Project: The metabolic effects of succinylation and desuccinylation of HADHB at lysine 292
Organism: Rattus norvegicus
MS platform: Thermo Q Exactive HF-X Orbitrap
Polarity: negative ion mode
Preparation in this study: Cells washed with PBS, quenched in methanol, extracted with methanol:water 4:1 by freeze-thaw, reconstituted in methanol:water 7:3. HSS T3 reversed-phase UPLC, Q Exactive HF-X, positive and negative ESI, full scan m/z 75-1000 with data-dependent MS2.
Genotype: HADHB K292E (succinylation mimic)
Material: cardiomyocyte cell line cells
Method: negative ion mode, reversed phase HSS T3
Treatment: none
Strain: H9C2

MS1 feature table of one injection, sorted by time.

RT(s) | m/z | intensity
460 | 91.0293 | 1.6e6
460 | 184.0622 | 1.5e6
460 | 124.0505 | 1.3e6
460 | 106.0465 | 1.2e6
460 | 210.0775 | 1.2e6
460 | 106.0480 | 1.2e6
460 | 144.0560 | 1.0e6
460 | 252.1004 | 9.0e5
460 | 557.4779 | 8.3e5
460 | 108.0193 | 8.0e5
460 | 105.0447 | 8.0e5
460 | 188.0935 | 7.6e5
460 | 173.0823 | 7.2e5
460 | 182.0458 | 7.0e5
460 | 159.0303 | 7.0e5
460 | 161.0452 | 6.5e5
460 | 175.0616 | 6.3e5
460 | 174.0778 | 5.9e5
460 | 160.0622 | 5.1e5
460 | 187.0618 | 5.0e5
460 | 170.0464 | 5.0e5
460 | 441.2525 | 4.5e5
460 | 106.0512 | 4.5e5
460 | 301.2367 | 4.4e5
461 | 323.2580 | 4.2e6
461 | 313.2757 | 3.4e6
461 | 279.2689 | 2.2e6
462 | 133.0507 | 4.0e6
462 | 147.0666 | 2.6e6
462 | 186.0772 | 2.6e6
462 | 134.0348 | 1.9e6
462 | 225.0885 | 1.4e6
462 | 104.0244 | 1.2e6
462 | 122.0351 | 1.2e6
462 | 106.0312 | 1.1e6
462 | 143.0349 | 8.8e5
462 | 299.2578 | 4.6e6
462 | 379.1985 | 2.7e6
462 | 221.1027 | 2.2e6
462 | 300.0259 | 2.1e6
462 | 303.2318 | 1.7e6
462 | 399.2681 | 1.7e6
462 | 521.0831 | 1.4e6
462 | 523.0720 | 1.1e6
462 | 335.2258 | 9.1e5
462 | 411.1519 | 8.4e5
462 | 356.2272 | 6.6e5
462 | 581.1007 | 4.8e5
462 | 395.0892 | 4.4e5
462 | 369.0274 | 4.0e5
462 | 397.3309 | 3.8e5
463 | 429.0487 | 4.8e6
463 | 427.0521 | 2.9e6
463 | 431.0473 | 2.9e6
463 | 305.2483 | 1.3e6
463 | 269.2326 | 6.2e5
463 | 445.0630 | 6.1e5
463 | 415.3063 | 6.0e5
464 | 268.2256 | 3.7e6
464 | 375.1839 | 2.8e6
464 | 341.2697 | 2.7e6
464 | 467.0048 | 8.4e5
464 | 233.1535 | 7.6e5
464 | 441.0684 | 6.2e5
464 | 818.5949 | 5.2e5
464 | 464.0161 | 4.6e5
464 | 421.0195 | 4.4e5
464 | 581.0489 | 3.7e5
465 | 328.2313 | 4.1e6
465 | 339.3251 | 3.6e6
465 | 384.3112 | 1.6e6
465 | 310.2205 | 1.1e6
465 | 443.0643 | 8.9e5
465 | 411.3463 | 4.6e5
465 | 400.9941 | 3.9e5
465 | 270.2520 | 3.7e5
465 | 157.0510 | 3.9e6
465 | 120.0558 | 3.2e6
465 | 172.0618 | 2.8e6
465 | 171.0665 | 2.5e6
465 | 205.0726 | 2.2e6
465 | 353.3044 | 1.1e6
466 | 335.1536 | 2.9e6
466 | 372.2562 | 4.3e5
467 | 365.3414 | 3.1e6
467 | 307.1215 | 2.5e6
467 | 387.1617 | 2.3e6
467 | 719.1479 | 1.2e6
467 | 792.5560 | 6.8e5
467 | 329.2318 | 6.7e5
467 | 368.2791 | 6.0e5
467 | 701.5279 | 4.1e5
467 | 791.5512 | 4.0e5
468 | 314.0775 | 4.6e6
468 | 149.0089 | 3.6e6
468 | 297.0471 | 3.0e6
468 | 571.1118 | 1.8e6
468 | 167.0369 | 1.5e6
468 | 225.0618 | 1.1e6
468 | 91.0207 | 4.9e6
468 | 315.0742 | 2.5e6
468 | 93.0002 | 1.9e6
468 | 166.0394 | 1.6e6
469 | 130.0400 | 5.3e6
469 | 119.0337 | 4.7e6
469 | 157.0511 | 3.7e6
469 | 92.0242 | 2.7e6
469 | 116.0242 | 2.0e6
469 | 134.0348 | 1.5e6
469 | 109.0395 | 1.4e6
469 | 91.0293 | 1.4e6
469 | 104.0245 | 1.2e6
469 | 93.0081 | 1.0e6
469 | 341.3073 | 9.2e5
469 | 122.0353 | 8.2e5
469 | 143.0349 | 7.5e5
469 | 95.0240 | 4.9e5
469 | 375.3596 | 4.0e5
470 | 90.0086 | 3.9e6
470 | 172.0619 | 3.6e6
470 | 133.0508 | 3.5e6
470 | 120.0558 | 3.4e6
470 | 118.0397 | 3.3e6
470 | 171.0666 | 2.4e6
470 | 132.0555 | 2.1e6
470 | 135.0299 | 1.4e6
470 | 305.2486 | 1.1e6
470 | 171.1380 | 1.0e6
470 | 89.0135 | 1.0e6
470 | 108.0193 | 9.1e5
470 | 112.0505 | 7.9e5
470 | 94.0035 | 7.4e5
470 | 96.0081 | 4.1e5
470 | 199.1692 | 3.8e5
471 | 313.2375 | 2.0e6
471 | 242.1762 | 2.0e6
471 | 157.1220 | 1.1e6
471 | 381.3363 | 9.2e5
471 | 368.3175 | 4.7e5
471 | 322.2745 | 4.0e5
471 | 331.2647 | 9.7e5
471 | 383.3518 | 5.8e5
471 | 201.9568 | 4.0e5
471 | 584.0376 | 4.0e5
472 | 313.2751 | 2.5e6
472 | 303.2319 | 1.5e6
473 | 407.2480 | 2.0e6
473 | 411.1509 | 1.8e6
474 | 295.2280 | 1.8e6
474 | 406.2441 | 8.2e5
475 | 323.2578 | 2.7e6
475 | 309.2430 | 2.4e6
475 | 509.2887 | 1.9e6
475 | 472.3469 | 1.5e6
475 | 764.5181 | 1.2e6
475 | 279.2691 | 1.0e6
475 | 518.3869 | 8.3e5
475 | 329.2693 | 7.8e5
475 | 381.2308 | 7.6e5
475 | 448.2746 | 7.0e5
475 | 419.0212 | 6.3e5
475 | 740.5227 | 5.4e5
475 | 186.0774 | 5.3e6
475 | 171.0667 | 5.2e6
475 | 132.0555 | 5.2e6
475 | 92.0242 | 4.2e6
475 | 213.0890 | 4.0e6
475 | 315.2539 | 4.0e6
475 | 390.2678 | 3.9e6
475 | 159.0669 | 3.5e6
475 | 225.0888 | 3.4e6
475 | 184.0622 | 2.9e6
475 | 116.0241 | 2.9e6
475 | 158.0460 | 2.9e6
475 | 198.0779 | 2.7e6
475 | 210.0773 | 2.3e6
475 | 152.0012 | 2.3e6
475 | 122.0351 | 2.2e6
475 | 200.0930 | 2.1e6
475 | 474.3611 | 2.0e6
475 | 161.0824 | 2.0e6
475 | 269.2115 | 2.0e6
475 | 237.0892 | 2.0e6
475 | 135.0301 | 1.9e6
475 | 183.0666 | 1.8e6
475 | 212.0939 | 1.7e6
475 | 199.0727 | 1.5e6
475 | 148.0614 | 1.5e6
475 | 148.0511 | 1.5e6
475 | 173.0459 | 1.4e6
475 | 169.0511 | 1.4e6
475 | 161.0453 | 1.3e6
475 | 93.0083 | 1.2e6
475 | 188.0936 | 1.2e6
475 | 362.2836 | 1.1e6
475 | 188.0562 | 1.1e6
475 | 136.0505 | 1.1e6
475 | 175.0614 | 9.9e5
475 | 159.0300 | 9.7e5
475 | 585.0237 | 6.7e5
